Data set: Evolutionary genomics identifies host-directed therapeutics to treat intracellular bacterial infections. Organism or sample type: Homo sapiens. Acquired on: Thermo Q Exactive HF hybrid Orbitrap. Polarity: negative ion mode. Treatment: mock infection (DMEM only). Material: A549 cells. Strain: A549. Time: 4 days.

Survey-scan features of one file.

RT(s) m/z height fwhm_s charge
180 383.1743 2.0e5 4 -
180 492.3621 3.7e5 6 -
180 615.5292 2.6e5 3 -
181 431.2391 9.2e5 5 -
181 490.3305 4.7e5 4 -
181 439.2377 3.7e5 5 -
181 513.2420 3.0e5 5 -
181 473.2824 3.0e5 6 -
181 393.2842 2.7e5 7 -
181 353.2001 2.6e5 6 -
181 374.2729 2.0e5 7 -
181 377.2365 9.0e5 4 -
181 366.2260 5.7e5 4 -
181 221.1543 5.0e5 3 -
181 727.6115 3.3e5 4 -
181 267.2331 3.0e5 6 -
181 481.3317 2.9e5 6 -
181 651.5217 2.6e5 6 -
181 461.2295 2.4e5 6 -
182 445.2548 1.8e6 4 1
182 367.2438 1.6e6 10 -
182 585.4870 1.1e6 3 1
182 667.4908 8.7e5 4 1
182 339.1997 5.9e5 25 -
182 508.3494 5.6e5 8 1
182 685.5636 5.0e5 3 -
182 467.3026 4.3e5 3 -
182 749.4941 3.9e5 3 -
182 349.2359 1.6e6 4 1
182 294.1790 6.0e5 7 -
182 327.2541 5.2e5 4 -
182 369.3007 4.9e5 2 -
182 527.2579 4.8e5 5 -
182 236.1050 4.0e5 5 -
182 450.3150 3.1e5 5 -
182 352.2128 2.5e5 6 -
182 301.7889 6.8e5 5 -
182 422.3507 5.3e5 3 -
182 344.1355 3.8e5 5 -
182 298.1299 2.9e5 6 -
183 285.2705 2.5e5 4 -
184 453.3223 1.1e6 3 1
184 378.2761 1.0e6 49 -
184 429.2775 4.2e5 2 -
184 562.3523 3.2e5 4 -
184 440.3100 2.7e5 3 -
184 469.2657 2.3e5 2 -
184 675.3907 2.4e5 3 -
184 436.3069 1.8e5 2 -
184 393.2961 2.6e5 2 -
186 242.1758 4.2e5 4 -
186 1035.6014 3.8e5 3 -
186 492.1090 1.5e6 2 -
186 797.5804 1.4e6 3 1
186 989.6703 1.4e6 3 1
186 301.7897 7.3e5 4 -
186 549.3373 5.2e5 3 -
186 358.1511 4.7e5 4 -
186 615.2956 4.2e5 4 -
186 466.4911 3.4e5 2 -
186 507.3733 1.9e5 5 -
187 494.1057 1.0e6 2 -
187 301.7942 5.8e5 3 -
187 969.5725 3.1e5 2 -
187 650.3562 7.2e5 4 1
187 424.3067 4.2e5 2 -
187 270.2520 3.4e5 5 -
187 652.2370 3.3e5 2 -
187 450.3149 3.0e5 4 -
187 375.2754 2.4e5 10 -
188 548.3114 1.1e6 4 -
188 523.2635 5.0e5 4 -
188 629.3114 7.7e5 2 1
189 462.2900 9.5e5 2 -
190 956.1211 5.4e5 2 -
190 462.3264 2.3e5 2 -
190 448.3102 1.9e5 2 -
191 639.5416 7.9e5 2 -
191 389.2676 7.4e5 3 1
191 640.3998 3.4e5 2 -
191 471.2703 3.2e5 3 1
191 375.2520 3.2e5 3 -
191 403.2524 2.3e5 3 -
191 492.3159 2.0e5 2 -
191 457.2550 1.8e5 3 -
191 419.2743 2.1e5 3 -
191 690.1836 9.8e5 2 1
191 417.2776 6.3e5 3 -
191 524.3233 2.2e5 2 1
191 405.2661 1.9e5 3 -
191 521.3490 1.8e5 2 -
192 242.1760 8.1e5 2 1
192 512.2865 2.6e5 2 -
192 644.3945 2.4e5 3 -
192 634.2970 9.7e5 2 1
193 467.3206 1.1e6 2 1
193 544.3859 2.0e5 3 -
193 386.3279 1.9e5 3 -
194 580.3628 4.4e5 3 1
194 451.3099 8.9e5 2 1
194 478.3304 5.4e5 3 1
194 640.5438 3.1e5 6 -
195 446.3312 1.1e6 3 1
195 439.3219 5.4e5 3 1
195 610.4096 4.6e5 2 1
195 622.4094 2.6e5 3 1
195 636.4253 3.5e5 3 1
195 373.2959 3.4e5 3 -
195 596.3940 3.1e5 2 -
196 606.3787 5.1e5 4 1
196 427.3067 3.4e5 3 1
196 417.2774 2.3e5 2 -
196 970.1373 4.1e5 2 -
197 684.2938 4.9e5 2 1
197 524.1530 2.3e5 2 -
198 666.2524 3.1e5 2 -
198 729.2480 2.3e5 2 -
198 469.2662 2.1e5 20 -
198 381.2290 5.3e5 2 1
198 441.2504 4.8e5 3 1
198 427.2342 4.0e5 2 1
198 393.2951 3.1e5 25 -
198 453.3225 1.2e6 3 1
198 443.2936 9.1e5 2 1
198 470.3124 2.2e5 3 -
198 453.3953 2.0e5 3 1
198 662.4422 2.0e5 2 -
199 345.2799 4.4e5 3 1
199 445.2602 2.4e5 21 -
199 297.2798 2.4e5 7 -
200 383.2958 1.6e6 3 1
200 901.5477 4.6e5 3 1
200 355.3219 4.0e5 5 -
200 899.5076 3.3e5 3 1
201 399.3115 2.3e5 3 -
201 734.2914 2.9e5 2 -
201 369.3010 2.7e5 10 -
201 746.2467 2.3e5 2 -
201 498.3630 1.9e5 3 -
201 560.3733 1.9e5 2 -
202 763.4569 3.1e5 4 -
203 534.3569 1.2e6 4 1
203 984.1524 4.9e5 2 1
203 381.3375 4.4e5 7 1
203 415.2834 5.9e5 2 1
203 665.5579 4.3e5 2 1
203 518.3313 2.6e5 2 -
203 401.2674 2.0e5 3 -
203 429.2678 2.0e5 2 -
203 559.3475 1.9e5 16 1
204 509.3306 2.6e5 2 -
204 902.5490 2.3e5 3 -
204 429.3372 6.1e5 3 1
204 590.2400 4.4e5 3 1
204 479.3742 3.3e5 3 -
204 774.2772 1.7e5 2 -
205 594.4147 6.3e5 3 1
205 580.3994 4.7e5 3 1
205 423.3846 5.4e5 3 1
205 562.3520 4.1e5 3 1
205 935.5519 2.0e5 3 1
206 321.2799 1.2e6 2 1
206 778.5609 3.0e5 3 1
206 764.5457 2.5e5 3 1
206 701.2546 2.0e5 5 -
207 560.3724 5.5e5 3 1
207 460.3468 4.2e5 3 1
207 792.5402 2.4e5 3 1
207 806.5571 3.8e5 3 1
207 768.4827 3.6e5 4 1
207 951.5465 3.2e5 3 1
208 596.4305 5.2e5 3 1
208 680.2684 4.4e5 3 1
208 743.2643 3.9e5 2 -
208 582.4157 3.6e5 2 -
208 534.1933 1.8e5 2 -
208 400.3067 3.5e5 3 -
209 477.3587 1.4e6 3 1
209 403.3066 1.1e6 3 1
209 463.3441 3.8e5 4 -
209 313.0786 3.7e5 3 -
209 641.5735 1.1e6 2 -
209 393.2770 1.1e6 2 -
209 528.3908 9.8e5 2 1
209 433.2547 8.2e5 3 -
209 701.6102 6.8e5 2 -
209 717.2481 6.2e5 3 -
209 544.2804 2.5e5 8 -
209 447.2704 1.6e6 3 1
209 351.2515 1.3e6 3 1
209 671.5215 1.1e6 3 1
209 633.3437 8.0e5 41 1
209 901.5463 5.6e5 3 -
209 899.5320 5.5e5 3 -
209 512.2446 5.2e5 3 -
209 490.3572 4.8e5 2 -
209 443.3383 4.7e5 6 -
209 507.3747 4.4e5 3 -
209 381.2414 3.3e5 3 -
209 606.3242 3.1e5 4 -
